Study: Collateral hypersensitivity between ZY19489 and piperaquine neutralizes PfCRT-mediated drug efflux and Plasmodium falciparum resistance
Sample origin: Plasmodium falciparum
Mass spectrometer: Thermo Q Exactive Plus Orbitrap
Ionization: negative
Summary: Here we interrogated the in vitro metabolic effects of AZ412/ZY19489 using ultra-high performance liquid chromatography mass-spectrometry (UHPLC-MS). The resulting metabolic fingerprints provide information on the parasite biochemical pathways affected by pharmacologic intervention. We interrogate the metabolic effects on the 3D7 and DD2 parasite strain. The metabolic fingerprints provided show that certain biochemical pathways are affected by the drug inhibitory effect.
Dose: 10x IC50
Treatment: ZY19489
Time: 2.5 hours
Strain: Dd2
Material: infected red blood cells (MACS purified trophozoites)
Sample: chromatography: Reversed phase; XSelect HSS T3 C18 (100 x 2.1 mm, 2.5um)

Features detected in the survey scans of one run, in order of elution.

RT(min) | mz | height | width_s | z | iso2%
8.00 | 126.020 | 1.9e5 | 5 | - | -
8.06 | 105.019 | 2.2e5 | 63 | - | -
8.06 | 325.116 | 1.3e5 | 7 | - | -
8.06 | 133.009 | 7.5e4 | 78 | - | -
8.07 | 152.019 | 6.0e5 | 78 | - | -
8.07 | 163.061 | 3.6e5 | 126 | - | -
8.07 | 111.004 | 1.7e5 | 38 | - | -
8.07 | 151.023 | 1.7e5 | 78 | - | -
8.07 | 121.011 | 1.6e5 | 52 | - | -
8.07 | 157.007 | 9.8e4 | 38 | - | -
8.07 | 85.008 | 8.6e4 | 24 | - | -
8.07 | 165.018 | 7.5e4 | 54 | - | -
8.09 | 116.973 | 1.4e5 | 37 | - | -
8.09 | 174.021 | 7.1e4 | 41 | - | -
8.10 | 175.017 | 8.1e4 | 40 | - | -
8.10 | 156.011 | 7.2e4 | 36 | - | -
8.11 | 155.011 | 4.0e5 | 59 | - | -
8.16 | 211.074 | 1.0e5 | 35 | - | -
8.16 | 129.015 | 9.5e4 | 50 | - | -
8.16 | 287.052 | 7.7e4 | 5 | - | -
8.16 | 167.031 | 7.2e4 | 54 | - | -
8.18 | 154.015 | 3.2e5 | 54 | - | -
8.18 | 153.018 | 8.0e4 | 63 | - | -
8.28 | 101.005 | 1.6e5 | 80 | - | -
8.29 | 334.034 | 6.1e5 | 8 | 1 | -
8.29 | 211.001 | 2.6e5 | 8 | - | -
8.29 | 194.095 | 6.7e4 | 45 | - | -
8.30 | 290.044 | 9.3e4 | 8 | - | -
8.31 | 249.055 | 1.6e5 | 6 | - | -
8.31 | 110.985 | 1.2e5 | 8 | - | -
8.31 | 195.043 | 7.4e4 | 50 | - | -
8.34 | 229.012 | 2.1e5 | 22 | - | -
8.36 | 109.009 | 1.5e5 | 69 | - | -
8.37 | 119.035 | 2.2e5 | 4 | - | -
8.37 | 173.022 | 7.4e4 | 49 | - | -
8.38 | 198.022 | 9.1e4 | 71 | - | -
8.38 | 203.037 | 7.7e4 | 5 | - | -
8.40 | 159.011 | 1.4e5 | 84 | - | -
8.40 | 247.094 | 9.6e4 | 6 | - | -
8.40 | 205.053 | 8.3e4 | 78 | - | -
8.41 | 176.037 | 4.2e5 | 95 | - | -
8.41 | 178.973 | 1.2e5 | 68 | - | -
8.41 | 199.018 | 9.2e4 | 70 | - | -
8.41 | 108.012 | 7.3e4 | 60 | - | -
8.41 | 325.116 | 6.9e4 | 8 | - | -
8.46 | 161.026 | 7.4e4 | 37 | - | -
8.48 | 175.098 | 1.5e5 | 80 | - | -
8.48 | 146.027 | 8.2e4 | 109 | - | -
8.51 | 133.051 | 7.2e4 | 19 | - | -
8.57 | 150.056 | 7.0e4 | 90 | - | -
8.58 | 119.035 | 2.0e5 | 4 | - | -
8.63 | 158.082 | 1.4e5 | 103 | - | -
8.66 | 99.045 | 1.1e5 | 96 | - | -
8.67 | 119.035 | 2.1e5 | 4 | - | -
8.67 | 404.054 | 1.2e5 | 7 | - | -
8.67 | 160.061 | 8.5e4 | 8 | - | -
8.68 | 613.161 | 1.0e5 | 6 | 1 | -
8.69 | 328.059 | 3.1e5 | 9 | 1 | -
8.74 | 161.026 | 7.1e4 | 10 | - | -
8.75 | 175.042 | 4.9e5 | 74 | 1 | 5
8.76 | 174.046 | 1.1e5 | 76 | - | -
8.82 | 161.026 | 6.9e4 | 5 | - | -
8.82 | 171.006 | 6.8e4 | 13 | - | -
8.90 | 119.035 | 1.6e5 | 8 | - | -
8.90 | 259.022 | 7.0e4 | 20 | - | -
8.91 | 150.023 | 9.6e4 | 68 | - | -
9.01 | 219.087 | 2.7e5 | 86 | - | -
9.01 | 223.020 | 1.4e5 | 71 | - | -
9.01 | 159.066 | 1.3e5 | 90 | - | -
9.01 | 197.022 | 1.1e5 | 72 | - | -
9.01 | 196.026 | 1.0e5 | 71 | - | -
9.01 | 143.108 | 9.0e4 | 165 | - | -
9.01 | 161.026 | 7.6e4 | 26 | - | -
9.02 | 119.035 | 1.6e5 | 31 | - | -
9.02 | 260.187 | 7.2e4 | 371 | - | -
9.07 | 151.020 | 1.3e5 | 70 | - | -
9.10 | 130.944 | 7.7e4 | 86 | - | -
9.10 | 104.021 | 7.4e4 | 59 | - | -
9.12 | 130.051 | 8.4e4 | 9 | - | -
9.16 | 100.934 | 7.8e4 | 89 | - | -
9.20 | 127.001 | 3.1e5 | 71 | - | -
9.20 | 142.020 | 1.5e5 | 88 | - | -
9.20 | 184.002 | 1.5e5 | 16 | - | -
9.21 | 105.017 | 1.5e5 | 52 | - | -
9.21 | 155.002 | 1.3e5 | 102 | - | -
9.21 | 134.047 | 6.9e4 | 40 | - | -
9.28 | 88.048 | 1.6e5 | 98 | - | -
9.36 | 124.984 | 5.1e5 | 8 | - | -
9.36 | 159.965 | 7.1e4 | 8 | - | -
9.36 | 225.927 | 7.0e4 | 6 | - | -
9.37 | 143.991 | 3.0e5 | 10 | - | -
9.37 | 243.899 | 1.5e5 | 9 | - | -
9.37 | 161.914 | 9.2e4 | 9 | - | -
9.43 | 141.092 | 4.5e5 | 101 | - | -
9.43 | 212.166 | 2.4e5 | 366 | - | -
9.43 | 157.123 | 1.8e5 | 298 | - | -
9.43 | 171.139 | 1.2e5 | 277 | - | -
9.43 | 185.155 | 1.0e5 | 350 | - | -
9.43 | 306.193 | 7.9e4 | 304 | - | -
9.44 | 155.011 | 9.8e4 | 13 | - | -
9.47 | 280.177 | 1.1e5 | 127 | - | -
9.48 | 177.021 | 9.6e4 | 11 | - | -
9.48 | 112.986 | 7.3e4 | 86 | - | -
9.48 | 196.026 | 6.8e4 | 33 | - | -
9.49 | 85.029 | 1.3e5 | 44 | - | -
9.49 | 140.108 | 1.0e5 | 178 | - | -
9.49 | 133.031 | 9.5e4 | 8 | - | -
9.49 | 204.124 | 7.3e4 | 31 | - | -
9.50 | 100.040 | 2.5e5 | 72 | - | -
9.50 | 151.020 | 7.8e4 | 19 | - | -
9.60 | 322.045 | 3.6e5 | 13 | 1 | -
9.72 | 169.012 | 6.9e4 | 9 | - | -
9.81 | 259.023 | 9.9e4 | 18 | - | -
9.94 | 308.208 | 1.0e5 | 154 | 1 | -
10.00 | 662.604 | 5.4e5 | 7 | 1 | -
10.00 | 540.054 | 4.6e5 | 8 | 1 | 3
10.00 | 694.129 | 2.5e5 | 8 | 1 | 6
10.00 | 993.658 | 2.4e5 | 6 | 2 | -
10.00 | 692.113 | 9.5e4 | 8 | 1 | -
10.01 | 744.106 | 1.1e5 | 12 | 1 | -
10.01 | 322.188 | 7.8e4 | 159 | - | -
10.02 | 218.140 | 5.4e5 | 8 | - | -
10.02 | 326.234 | 1.2e5 | 348 | - | -
10.17 | 214.181 | 5.5e5 | 25 | - | -
10.22 | 168.991 | 1.3e5 | 17 | - | -
10.25 | 214.182 | 6.0e5 | 5 | - | -
10.44 | 214.182 | 6.8e5 | 10 | - | -
10.44 | 175.042 | 2.9e5 | 85 | - | -
10.52 | 145.051 | 1.5e5 | 8 | - | -
10.72 | 160.936 | 1.7e5 | 146 | - | -
10.75 | 306.050 | 8.7e4 | 9 | - | -
10.86 | 217.003 | 5.3e5 | 176 | - | -
10.93 | 133.051 | 7.4e4 | 40 | - | -
11.01 | 218.140 | 6.2e5 | 65 | - | -
11.02 | 157.087 | 5.9e5 | 83 | - | -
11.13 | 219.088 | 1.6e5 | 4 | - | -
11.15 | 313.081 | 7.1e4 | 9 | - | -
11.20 | 218.140 | 5.9e5 | 8 | - | -
11.20 | 218.104 | 8.7e4 | 59 | - | -
11.29 | 147.066 | 1.9e5 | 7 | - | -
11.30 | 218.104 | 9.3e4 | 5 | - | -
11.32 | 214.182 | 6.3e5 | 8 | - | -
11.36 | 218.104 | 9.6e4 | 5 | - | -
11.42 | 218.140 | 6.7e5 | 10 | - | -
11.45 | 116.035 | 1.9e5 | 26 | - | -
11.47 | 695.088 | 1.2e5 | 5 | 1 | -
11.48 | 369.022 | 2.1e5 | 7 | 1 | -
11.70 | 171.067 | 3.5e5 | 12 | 1 | -
11.76 | 195.033 | 4.6e5 | 7 | 1 | 4
11.81 | 172.901 | 1.1e5 | 5 | - | -
11.81 | 174.899 | 1.0e5 | 5 | - | -
11.81 | 205.072 | 7.8e4 | 5 | - | -
11.83 | 339.040 | 3.1e5 | 7 | 1 | 4
11.83 | 635.124 | 7.3e4 | 5 | - | -
11.88 | 172.098 | 6.2e5 | 34 | - | -
11.89 | 158.527 | 7.9e4 | 4 | - | -
11.92 | 172.098 | 6.5e5 | 4 | - | -
11.92 | 153.016 | 4.2e5 | 52 | - | -
11.92 | 177.077 | 3.1e5 | 64 | - | -
11.92 | 155.011 | 1.1e5 | 46 | - | -
11.92 | 205.072 | 9.6e4 | 7 | - | -
11.93 | 154.015 | 8.8e4 | 45 | - | -
11.95 | 330.229 | 6.7e4 | 356 | - | -
11.99 | 173.082 | 6.2e5 | 33 | - | -
11.99 | 157.087 | 6.0e5 | 6 | - | -
11.99 | 152.019 | 3.3e5 | 61 | - | -
11.99 | 151.023 | 1.1e5 | 136 | - | -
11.99 | 205.072 | 9.8e4 | 16 | - | -
12.00 | 259.023 | 1.7e5 | 12 | - | -
12.06 | 248.033 | 2.3e5 | 6 | 1 | -
12.09 | 116.035 | 3.1e5 | 30 | 1 | -
12.10 | 157.087 | 5.5e5 | 4 | - | -
12.13 | 262.130 | 6.9e4 | 34 | - | -
12.15 | 218.104 | 2.3e5 | 25 | 1 | -
12.15 | 344.245 | 1.1e5 | 372 | - | -
12.16 | 122.025 | 1.1e5 | 6 | - | -
12.16 | 239.091 | 7.2e4 | 27 | - | -
12.16 | 217.089 | 6.8e4 | 31 | - | -
12.17 | 219.088 | 5.0e5 | 75 | - | -
12.17 | 209.059 | 1.3e5 | 39 | 1 | 35
12.21 | 210.150 | 2.9e5 | 12 | 1 | -
12.21 | 483.185 | 8.1e4 | 7 | 1 | -
12.24 | 223.020 | 1.2e5 | 171 | - | -
12.24 | 344.281 | 8.8e4 | 8 | 1 | -
12.26 | 199.023 | 1.4e5 | 6 | - | -
12.30 | 202.988 | 2.7e5 | 26 | 1 | -
12.30 | 299.006 | 1.3e5 | 24 | - | -
12.30 | 201.026 | 6.8e4 | 23 | - | -
12.36 | 232.119 | 5.4e5 | 169 | 1 | -
12.37 | 205.072 | 1.0e5 | 53 | - | -
12.38 | 155.035 | 2.8e5 | 5 | 1 | -
12.38 | 111.045 | 1.1e5 | 5 | - | -
12.42 | 245.034 | 1.4e5 | 44 | - | -
12.43 | 151.040 | 9.3e4 | 7 | - | -
12.57 | 372.142 | 3.3e5 | 6 | 1 | -
12.57 | 204.124 | 6.7e4 | 29 | - | -
12.60 | 183.028 | 9.4e4 | 27 | - | -
12.64 | 246.171 | 2.1e5 | 244 | 1 | -
12.67 | 332.147 | 2.1e5 | 7 | 1 | -
12.70 | 142.051 | 1.1e5 | 22 | - | -
